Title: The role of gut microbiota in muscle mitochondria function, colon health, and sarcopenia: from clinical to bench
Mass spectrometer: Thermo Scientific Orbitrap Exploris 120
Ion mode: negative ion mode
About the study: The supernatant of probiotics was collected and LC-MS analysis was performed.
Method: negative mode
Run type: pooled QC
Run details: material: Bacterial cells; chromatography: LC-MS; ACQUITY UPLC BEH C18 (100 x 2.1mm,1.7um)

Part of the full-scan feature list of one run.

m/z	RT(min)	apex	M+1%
537.2	3.64	1.6e5	-
555.2	3.64	1.5e5	-
258.1	3.65	1.0e6	-
497.2	3.65	8.4e5	-
205.0	3.65	8.2e5	-
247.1	3.65	7.6e5	-
295.1	3.65	6.2e5	-
431.2	3.65	4.4e5	-
633.3	3.65	4.2e5	-
722.9	3.65	3.3e5	45
583.8	3.65	3.0e5	-
421.7	3.65	2.9e5	-
486.3	3.65	2.6e5	-
315.2	3.65	2.5e5	-
593.3	3.65	2.4e5	-
334.1	3.65	2.2e5	-
219.1	3.65	2.2e5	-
419.2	3.65	2.1e5	-
733.3	3.65	2.0e5	-
852.4	3.65	1.9e5	-
358.1	3.65	1.7e5	-
556.3	3.65	1.6e5	-
844.4	3.65	1.4e5	-
575.3	3.65	1.2e5	-
463.2	3.65	1.0e5	-
449.2	3.65	9.5e4	-
390.2	3.65	8.7e4	-
534.3	3.65	8.0e4	-
217.0	3.66	9.9e5	-
475.2	3.66	9.7e5	28
381.2	3.66	6.8e5	41
571.1	3.66	6.2e5	-
129.0	3.66	5.3e5	-
333.1	3.66	4.9e5	-
276.1	3.66	4.7e5	-
396.2	3.66	3.3e5	-
368.1	3.66	3.2e5	-
774.4	3.66	2.9e5	-
723.4	3.66	2.8e5	50
284.1	3.66	2.8e5	-
